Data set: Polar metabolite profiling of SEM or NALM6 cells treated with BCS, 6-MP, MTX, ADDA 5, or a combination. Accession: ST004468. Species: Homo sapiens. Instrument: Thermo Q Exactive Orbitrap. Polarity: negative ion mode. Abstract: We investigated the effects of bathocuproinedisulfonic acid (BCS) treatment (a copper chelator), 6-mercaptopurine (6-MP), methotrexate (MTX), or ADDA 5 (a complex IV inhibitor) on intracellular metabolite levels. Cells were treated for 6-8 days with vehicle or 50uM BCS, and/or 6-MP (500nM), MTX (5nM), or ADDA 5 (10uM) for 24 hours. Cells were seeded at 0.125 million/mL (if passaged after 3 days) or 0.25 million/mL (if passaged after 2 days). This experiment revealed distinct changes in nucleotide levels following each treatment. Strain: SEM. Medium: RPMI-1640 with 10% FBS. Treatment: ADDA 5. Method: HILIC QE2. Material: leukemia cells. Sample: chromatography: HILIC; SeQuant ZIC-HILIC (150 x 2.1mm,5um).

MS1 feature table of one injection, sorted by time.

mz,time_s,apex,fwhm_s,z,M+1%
421.024,630,4.8e5,12,-,-
166.016,630,4.1e5,16,-,-
189.022,630,4.0e5,19,-,-
422.989,630,3.3e5,12,1,17
520.004,630,2.2e5,11,1,33
325.078,631,2.4e5,12,-,-
72.993,632,5.1e5,18,-,-
233.011,632,3.8e5,12,-,-
422.027,633,3.4e6,12,-,-
408.032,633,1.3e6,12,-,-
201.005,633,9.9e5,16,-,-
184.026,633,9.5e5,15,-,-
140.037,633,4.7e5,18,-,-
574.091,633,4.0e5,14,1,23
437.019,634,1.5e6,13,1,13
228.997,635,1.1e6,16,-,-
155.001,635,2.7e5,13,-,-
75.011,635,2.2e5,7,-,-
260.041,635,2.0e5,18,-,-
438.982,636,4.8e5,10,1,18
596.073,636,2.7e5,16,1,32
232.047,636,2.1e5,22,-,-
294.083,637,1.7e6,27,-,-
459.001,637,2.9e5,14,1,13
154.982,638,3.7e5,13,-,-
453.994,638,3.3e5,12,1,21
337.089,638,3.3e5,26,1,18
190.073,639,4.6e5,28,-,-
76.970,639,3.9e5,496,-,-
261.109,639,2.4e5,9,-,-
135.031,641,1.7e6,7,-,-
333.059,644,6.8e5,10,1,10
126.021,644,2.8e5,41,-,-
259.022,644,2.3e5,15,-,-
579.963,645,5.4e5,21,-,-
302.052,645,2.6e6,24,1,12
323.062,645,8.6e5,17,1,12
407.083,645,2.2e5,22,-,-
135.031,647,1.9e6,6,-,-
335.976,647,4.6e5,21,1,15
155.001,647,2.7e5,12,-,-
369.031,647,2.3e5,11,-,-
360.026,647,2.0e5,10,-,-
578.960,648,2.1e6,22,-,-
395.028,648,2.8e6,13,1,13
377.017,648,2.3e6,13,1,12
392.016,648,1.2e6,20,-,-
394.032,648,7.1e5,12,-,-
376.021,648,6.5e5,12,-,-
379.966,648,4.4e5,21,-,-
580.955,648,3.1e5,22,1,22
333.027,648,3.0e5,12,-,-
365.054,648,2.9e5,9,1,15
125.026,648,2.8e5,16,-,-
94.981,650,2.9e6,21,-,-
363.002,650,2.8e6,9,1,10
177.005,650,2.6e6,15,1,6
161.047,650,1.5e6,13,1,7
349.022,650,1.0e6,14,1,11
319.012,650,1.0e6,9,1,12
182.010,650,6.8e5,21,-,-
141.021,650,2.7e5,34,-,-
198.987,650,2.6e5,15,-,-
362.005,651,7.3e5,10,-,-
115.005,651,2.3e6,15,1,6
242.055,651,3.2e5,11,-,-
318.015,651,2.8e5,9,-,-
348.026,651,2.8e5,13,-,-
243.062,652,1.6e6,12,1,9
361.022,652,7.4e5,11,1,13
121.042,652,3.3e5,16,-,-
453.089,652,2.9e5,19,1,18
183.042,652,2.8e5,18,-,-
382.063,652,2.2e5,3,-,-
135.058,652,2.1e5,44,-,-
264.072,652,1.9e5,18,-,-
345.058,654,2.0e6,12,1,12
100.040,654,5.0e5,105,-,-
365.037,654,4.4e5,12,-,-
350.073,654,3.3e5,16,-,-
236.042,654,2.8e5,10,-,-
322.078,654,2.6e5,15,-,-
168.992,654,2.5e5,12,-,-
359.007,654,2.3e5,12,-,-
445.054,654,2.2e5,10,-,-
139.053,654,1.9e5,16,-,-
356.063,655,2.7e5,11,1,21
96.970,655,1.4e6,41,-,-
192.052,655,1.3e6,10,1,8
213.052,655,3.1e5,21,-,-
155.001,655,2.8e5,15,-,-
151.052,655,2.5e5,44,-,-
465.089,657,1.4e6,12,1,18
170.995,657,9.0e5,10,-,-
109.042,657,1.9e5,31,-,-
266.088,658,7.9e5,10,1,10
88.988,658,6.3e5,28,-,-
338.073,658,5.4e5,13,1,13
78.959,658,3.3e5,18,-,-
218.031,658,2.3e5,12,-,-
